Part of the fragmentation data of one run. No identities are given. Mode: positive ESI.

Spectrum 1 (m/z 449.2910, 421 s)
195.0905 , 100; 409.3100 , 43; 410.3127 , 16; 196.0986 , 14; 411.3643 , 12; 411.3225 , 10; 390.2769 , 6; 324.1932 , 5; 351.2539 , 4; 353.2174 , 3; 393.1560 , 3; 159.0889 , 2; 310.1880 , 2; 83.0877 , 2; 300.1919 , 2; 177.1725 , 2; 299.2391 , 2; 123.1146 , 2; 211.1487 , 2; 391.0800 , 2

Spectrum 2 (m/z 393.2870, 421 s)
269.1845 , 100; 268.1802 , 62; 267.1691 , 27; 293.2231 , 18; 337.2966 , 13; 375.3016 , 13; 95.0804 , 12; 270.1890 , 12; 323.2321 , 11; 69.0687 , 11; 266.1642 , 10; 309.2103 , 10; 85.1004 , 10; 175.1015 , 10; 265.1651 , 10; 171.1102 , 9; 140.0794 , 9; 166.0898 , 8; 239.1447 , 8; 253.2045 , 8; 235.0809 , 8; 361.2889 , 8; 106.0734 , 7; 227.1484 , 7; 237.1603 , 7; 211.1499 , 7; 199.1486 , 7; 248.1484 , 7

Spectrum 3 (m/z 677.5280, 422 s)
662.6100 , 100; 95.0902 , 41; 203.1885 , 38; 276.2726 , 29; 648.4916 , 25; 648.4039 , 21; 377.3170 , 21; 637.4148 , 20; 646.4449 , 19; 662.5812 , 18; 635.4031 , 18; 645.5148 , 18; 568.3754 , 15; 282.1997 , 15; 328.1505 , 14; 633.3166 , 14; 338.3048 , 13; 424.3358 , 13; 435.4234 , 13; 108.0822 , 13; 276.1549 , 13; 286.1110 , 12; 335.2686 , 12; 645.5957 , 12; 316.2891 , 12; 363.3047 , 11; 224.0926 , 11; 537.3497 , 11

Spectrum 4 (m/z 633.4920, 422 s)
377.3188 , 100; 216.0611 , 33; 378.3288 , 31; 592.3937 , 20; 251.1865 , 16; 253.1914 , 15; 378.3104 , 15; 264.1931 , 15; 213.1697 , 12; 81.0718 , 12; 300.2191 , 10; 157.0992 , 10; 282.2047 , 10; 592.3668 , 10; 353.2592 , 9; 301.2193 , 8; 593.3591 , 8; 335.2819 , 8; 594.3771 , 8; 279.2179 , 7; 108.0915 , 7; 240.0979 , 7; 251.1750 , 7; 587.3854 , 7; 283.2129 , 6; 370.1679 , 6; 360.2392 , 6; 332.2518 , 6

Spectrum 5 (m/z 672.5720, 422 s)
89.0622 , 100; 528.3434 , 94; 201.1678 , 57; 133.0884 , 42; 473.1285 , 39; 102.1298 , 36; 280.0906 , 35; 371.2194 , 35; 459.2781 , 34; 603.2236 , 31; 261.2306 , 29; 334.1242 , 29; 376.2603 , 29; 633.3860 , 29; 392.2010 , 28; 631.3993 , 28; 251.1084 , 27; 376.1210 , 27; 323.1567 , 24; 654.4058 , 24; 371.2410 , 23; 402.3400 , 23; 263.1526 , 22; 386.3043 , 22; 447.2677 , 21; 105.0691 , 21

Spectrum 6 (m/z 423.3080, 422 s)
391.2939 , 100; 301.2190 , 97; 391.3089 , 52; 267.1714 , 43; 211.1459 , 41; 249.1658 , 37; 392.3021 , 32; 113.0595 , 27; 353.2772 , 26; 107.0858 , 26; 183.1180 , 25; 173.1316 , 24; 269.1885 , 24; 302.2214 , 23; 375.2960 , 22; 387.2629 , 22; 237.1592 , 20; 351.2627 , 20; 393.3131 , 20; 221.1286 , 19; 223.1515 , 19; 267.2613 , 19; 123.0829 , 19; 407.2952 , 19; 268.1802 , 19; 265.1583 , 18; 239.1729 , 18; 367.3506 , 18

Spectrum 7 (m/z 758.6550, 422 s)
184.0734 , 100; 498.3799 , 40; 496.3604 , 11; 499.3804 , 9; 480.3654 , 8; 86.0960 , 5; 166.0608 , 4; 185.0774 , 4; 125.0005 , 4; 236.1519 , 3; 377.3279 , 3; 478.3462 , 3; 252.0907 , 2; 475.1477 , 2; 480.3828 , 2

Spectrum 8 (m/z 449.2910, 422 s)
195.0911 , 100; 409.3112 , 55; 411.3603 , 49; 410.3123 , 8; 196.0975 , 7; 263.1475 , 6; 285.1345 , 6; 126.0868 , 6; 328.2066 , 6; 227.1861 , 5; 242.1650 , 5; 225.1234 , 5; 325.2934 , 4; 390.2927 , 4; 347.2654 , 4; 391.0697 , 4; 161.1333 , 4; 133.0837 , 4; 109.0732 , 3; 267.1587 , 3; 286.1932 , 3; 432.2957 , 3; 200.1274 , 3; 265.1505 , 3; 147.1146 , 3; 299.2314 , 3; 354.1752 , 3; 339.2679 , 3

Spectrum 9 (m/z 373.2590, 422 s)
293.2252 , 100; 251.1774 , 59; 253.1939 , 44; 183.1165 , 30; 221.1315 , 28; 225.1684 , 24; 197.1272 , 21; 207.1161 , 20; 292.2025 , 18; 223.1515 , 18; 307.2456 , 18; 195.1176 , 17; 331.1712 , 17; 211.1528 , 16; 247.1560 , 16; 252.1878 , 16; 237.1631 , 16; 283.2405 , 15; 250.1653 , 14; 157.1002 , 13; 249.1585 , 12; 227.1780 , 11; 131.0844 , 11; 185.1325 , 11; 157.1094 , 10; 335.2755 , 10; 247.1358 , 10; 199.1494 , 10

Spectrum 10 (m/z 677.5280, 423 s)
677.5334 , 100; 662.5975 , 76; 169.1041 , 32; 335.2166 , 22; 305.1518 , 19; 303.0510 , 18; 467.3098 , 17; 137.1277 , 16; 661.5873 , 16; 280.2584 , 16; 517.4134 , 15; 548.5558 , 15; 644.5849 , 14; 251.1898 , 12; 383.1862 , 12; 663.5091 , 12; 58.0831 , 11; 276.2583 , 11; 282.1349 , 11; 437.2928 , 11; 540.3838 , 11; 661.4824 , 11; 515.4217 , 10; 207.0999 , 9; 522.3204 , 9; 618.4697 , 9; 375.2526 , 9; 500.4892 , 9

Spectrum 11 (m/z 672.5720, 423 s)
459.2719 , 100; 308.2511 , 91; 461.2378 , 80; 91.0648 , 77; 377.3123 , 72; 296.9398 , 62; 411.1442 , 53; 634.3870 , 53; 655.4869 , 53; 299.1506 , 48; 335.2185 , 48; 418.2341 , 47; 396.1472 , 46; 217.0453 , 42; 147.1240 , 42; 175.0987 , 41; 293.2210 , 41; 131.0688 , 37; 544.3257 , 37; 653.4586 , 37; 654.5428 , 35; 458.3475 , 34; 133.0850 , 33; 337.2783 , 33; 413.3976 , 33; 201.1048 , 31; 238.0858 , 31; 613.3633 , 30

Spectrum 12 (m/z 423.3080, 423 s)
391.3000 , 100; 183.1147 , 67; 267.1720 , 66; 113.0610 , 64; 301.2153 , 48; 297.1880 , 45; 391.2869 , 42; 173.0971 , 41; 213.1630 , 41; 163.1439 , 40; 245.1432 , 40; 245.1561 , 36; 244.1451 , 36; 367.3458 , 35; 392.2978 , 35; 394.3178 , 35; 352.2709 , 34; 365.2921 , 33; 187.1108 , 32; 351.2661 , 32; 211.1516 , 29; 147.1141 , 29; 189.1450 , 28; 407.2945 , 28; 354.3490 , 27; 227.1409 , 25; 243.1362 , 24; 81.0750 , 24

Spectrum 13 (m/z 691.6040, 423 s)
274.0695 , 100; 353.2699 , 84; 316.0801 , 60; 377.3163 , 58; 409.2944 , 46; 378.3267 , 31; 677.9596 , 30; 353.2852 , 29; 457.2995 , 28; 209.1098 , 22; 631.4476 , 21; 353.2495 , 20; 660.4836 , 19; 354.2744 , 19; 470.2735 , 18; 676.4586 , 17; 293.2267 , 16; 537.3626 , 15; 122.0804 , 14; 569.3096 , 14; 650.3781 , 14; 318.1223 , 14; 275.0753 , 13; 660.4399 , 13; 413.0916 , 12; 416.2229 , 12; 411.2591 , 12; 674.4912 , 11

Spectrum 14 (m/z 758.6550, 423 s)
184.0736 , 100; 498.3777 , 37; 86.0976 , 14; 480.3745 , 10; 125.0018 , 7; 185.0767 , 7; 496.3596 , 6; 499.3786 , 5; 236.1490 , 5; 87.0973 , 3; 481.3845 , 3; 480.3461 , 2

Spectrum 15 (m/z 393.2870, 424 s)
377.3228 , 100; 307.2415 , 65; 268.1852 , 46; 269.1842 , 41; 309.2206 , 36; 325.2534 , 33; 311.2407 , 31; 133.0990 , 31; 251.1757 , 31; 311.2255 , 28; 378.3270 , 27; 293.2356 , 27; 269.2240 , 27; 378.1403 , 27; 105.0730 , 25; 336.2655 , 25; 270.1916 , 23; 284.2176 , 22; 229.8495 , 21; 330.2960 , 21; 338.2789 , 20; 197.1280 , 19; 377.2998 , 19; 189.1340 , 19; 175.1099 , 18; 268.1681 , 17; 255.1743 , 17; 269.1975 , 16

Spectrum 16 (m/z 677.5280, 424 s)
568.2205 , 100; 304.1391 , 75; 538.2960 , 71; 238.2498 , 67; 639.3731 , 63; 182.0584 , 60; 157.1078 , 54; 500.3670 , 54; 242.1216 , 52; 377.3362 , 50; 253.1884 , 48; 511.3314 , 48; 262.0764 , 48; 648.4865 , 46; 661.4825 , 44; 177.0444 , 42; 272.2094 , 42; 467.3398 , 42; 377.3095 , 41; 253.1323 , 40; 302.0781 , 40; 416.1904 , 40; 370.1682 , 38; 566.3541 , 38; 397.2335 , 37; 634.4067 , 35; 119.0797 , 33; 242.2357 , 33

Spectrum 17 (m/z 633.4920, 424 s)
377.3149 , 100; 615.3849 , 74; 595.3811 , 64; 631.4880 , 48; 209.1309 , 43; 264.1924 , 41; 282.2129 , 41; 251.1613 , 40; 300.2180 , 40; 336.1109 , 40; 593.3746 , 40; 378.3132 , 34; 538.4384 , 30; 618.3693 , 30; 272.1854 , 26; 378.2688 , 26; 601.5215 , 26; 261.1259 , 25; 616.4155 , 24; 143.0874 , 24; 217.1877 , 24; 284.2433 , 24; 187.1497 , 22; 591.4575 , 22; 282.1803 , 21; 552.3251 , 21; 252.1859 , 19; 107.0855 , 18

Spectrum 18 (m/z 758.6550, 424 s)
184.0736 , 100; 498.3783 , 18; 86.0970 , 6; 480.3708 , 6; 124.9987 , 5; 185.0752 , 4; 478.3487 , 4; 499.3884 , 3; 499.3675 , 3; 236.1506 , 3; 496.3493 , 2; 481.3683 , 2; 496.3726 , 2

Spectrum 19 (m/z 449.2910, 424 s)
411.3603 , 100; 411.3113 , 18; 97.0691 , 14; 195.0932 , 14; 409.3095 , 13; 133.0853 , 8; 412.3616 , 7; 89.0588 , 7; 83.0856 , 6; 431.2464 , 5; 109.0692 , 5; 79.0537 , 5; 341.3046 , 5; 390.2701 , 5; 449.2945 , 4; 239.1582 , 4; 431.7904 , 4; 324.1859 , 4; 393.2547 , 4; 177.1168 , 4; 195.1363 , 4; 98.9826 , 3; 119.0590 , 3; 233.1336 , 3; 195.1212 , 3; 95.0523 , 3; 149.0692 , 3; 163.1069 , 3

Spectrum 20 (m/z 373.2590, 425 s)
251.1762 , 100; 293.2267 , 80; 225.1602 , 54; 252.1882 , 40; 250.1708 , 35; 307.2478 , 33; 253.1982 , 25; 237.1554 , 23; 131.0863 , 23; 157.1006 , 21; 159.1192 , 20; 185.1293 , 20; 199.1375 , 19; 247.1465 , 19; 183.1149 , 18; 211.1441 , 18; 237.1691 , 18; 279.2136 , 16; 223.1526 , 15; 311.2746 , 15; 209.1251 , 15; 345.1147 , 15; 291.2088 , 15; 356.0710 , 12; 173.1380 , 11; 311.2957 , 11; 181.1010 , 11; 248.1539 , 11

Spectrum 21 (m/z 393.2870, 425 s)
377.3189 , 100; 311.2336 , 43; 293.2253 , 32; 269.1907 , 28; 268.1810 , 27; 337.2932 , 24; 323.2430 , 23; 267.1702 , 22; 307.2443 , 19; 121.1045 , 18; 270.1953 , 17; 335.2810 , 16; 269.2300 , 15; 271.2035 , 14; 378.3250 , 13; 307.2292 , 13; 197.1281 , 13; 253.2071 , 12; 265.1927 , 11; 183.1171 , 10; 279.2107 , 10; 312.2361 , 10; 211.1510 , 10; 143.0832 , 10; 294.2312 , 9; 325.2494 , 8; 251.1745 , 8; 139.1145 , 8

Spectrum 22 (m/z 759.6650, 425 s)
184.0729 , 100; 498.3768 , 32; 86.0984 , 9; 480.3736 , 8; 499.3850 , 8; 496.3587 , 7; 478.3552 , 6; 236.1467 , 5; 185.0792 , 4; 481.3745 , 4; 185.0683 , 4; 124.9944 , 3; 688.4289 , 3; 480.3528 , 2; 497.3562 , 2

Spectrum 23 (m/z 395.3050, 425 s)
377.3236 , 100; 311.2359 , 63; 293.2261 , 59; 378.3259 , 50; 269.2261 , 28; 269.1895 , 25; 307.2396 , 25; 213.1646 , 22; 312.2451 , 19; 252.1806 , 16; 251.1861 , 15; 337.2825 , 14; 255.1767 , 14; 237.1627 , 13; 198.1402 , 12; 271.2081 , 12; 251.1736 , 11; 244.1794 , 9; 312.2250 , 9; 225.1635 , 9; 353.2861 , 9; 133.0967 , 8; 211.1475 , 8; 95.0837 , 8; 171.1180 , 7; 159.1186 , 7; 325.2523 , 7; 253.1987 , 7

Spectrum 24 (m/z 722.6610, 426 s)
460.3630 , 100; 442.3601 , 34; 498.3733 , 29; 146.0607 , 20; 607.4199 , 20; 461.3719 , 11; 480.3530 , 10; 443.3683 , 7; 377.3311 , 7; 498.3956 , 6; 254.0807 , 6; 443.3376 , 6; 225.1650 , 6; 328.0562 , 6; 480.3754 , 5; 261.1723 , 5; 676.6399 , 5; 435.3290 , 5; 480.3919 , 4; 236.1440 , 4; 236.1580 , 4; 499.3773 , 4; 384.3409 , 4; 619.4456 , 4; 239.1785 , 4; 683.4961 , 4; 703.4613 , 4; 270.2221 , 3

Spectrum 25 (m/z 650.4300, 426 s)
274.0681 , 100; 377.3200 , 96; 293.2261 , 24; 378.3163 , 21; 183.1144 , 14; 251.1828 , 11; 294.2305 , 10; 232.0572 , 9; 274.0331 , 9; 275.0771 , 7; 67.0544 , 6; 379.3327 , 5; 69.0711 , 5; 201.0712 , 4; 155.0906 , 4; 254.2053 , 4; 283.2478 , 4; 252.1790 , 4; 242.0802 , 4; 214.1177 , 4; 253.2034 , 4; 253.2542 , 4; 275.0607 , 3; 267.2050 , 3; 362.2172 , 3; 339.2936 , 3; 632.4621 , 3; 173.1343 , 3

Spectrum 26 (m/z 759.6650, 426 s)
184.0725 , 100; 498.3759 , 29; 496.3679 , 11; 499.3847 , 10; 480.3683 , 9; 478.3477 , 7; 185.0786 , 7; 86.0960 , 6; 236.1473 , 6; 125.0021 , 4; 500.3946 , 2; 497.3683 , 2

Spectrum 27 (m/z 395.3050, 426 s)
377.3150 , 100; 293.2258 , 98; 311.2341 , 92; 251.1760 , 56; 381.2240 , 50; 338.2720 , 48; 185.1344 , 46; 213.1591 , 44; 237.1594 , 43; 377.3286 , 42; 269.1856 , 41; 335.2663 , 36; 294.2249 , 36; 307.2417 , 35; 271.2466 , 34; 156.0935 , 32; 215.1489 , 27; 294.2428 , 26; 271.2040 , 24; 378.3342 , 22; 83.0897 , 21; 325.2562 , 20; 106.0706 , 20; 283.1944 , 20; 107.0837 , 20; 242.2030 , 19; 378.3141 , 19; 299.2321 , 18

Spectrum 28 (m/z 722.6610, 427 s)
460.3626 , 100; 498.3759 , 32; 377.3210 , 31; 461.3628 , 27; 236.1536 , 27; 442.3528 , 23; 481.3759 , 22; 480.3688 , 16; 457.3744 , 16; 461.3282 , 11; 467.2910 , 11; 443.3604 , 11; 350.1396 , 7; 499.3795 , 6; 569.5202 , 6; 213.1719 , 6; 533.3644 , 5; 583.2589 , 5; 307.0716 , 5; 550.3652 , 5; 555.2421 , 5; 246.1014 , 4; 442.3282 , 4

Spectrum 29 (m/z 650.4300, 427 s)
274.0682 , 100; 377.3179 , 71; 251.1767 , 17; 293.2264 , 14; 378.3211 , 14; 275.0706 , 12; 253.1984 , 8; 378.3365 , 7; 185.1282 , 6; 223.1497 , 4; 253.1857 , 4; 650.4297 , 3; 252.1862 , 3; 158.1053 , 3; 307.2469 , 3; 232.0522 , 3; 283.2377 , 3; 294.2302 , 2; 269.2198 , 2; 225.1614 , 2; 297.2615 , 2

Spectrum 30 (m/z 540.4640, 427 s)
160.0749 , 100; 283.1621 , 69; 511.3986 , 62; 89.0620 , 57; 178.1153 , 53; 327.2051 , 53; 484.3331 , 50; 266.2768 , 48; 195.1162 , 41; 327.1932 , 39; 430.2485 , 37; 511.3817 , 37; 524.2863 , 36; 503.3497 , 34; 504.3402 , 34; 283.2849 , 32; 493.3890 , 30; 393.3586 , 28; 523.4807 , 28; 207.1253 , 26; 221.0802 , 26; 262.2523 , 26; 409.3162 , 26; 251.1460 , 25; 501.3179 , 25; 197.1407 , 24; 467.3636 , 24; 522.5291 , 24

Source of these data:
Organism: Lecanicillium psalliotae
Acquired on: Xevo TQ MS
Strain: H35
Medium: coffee
Data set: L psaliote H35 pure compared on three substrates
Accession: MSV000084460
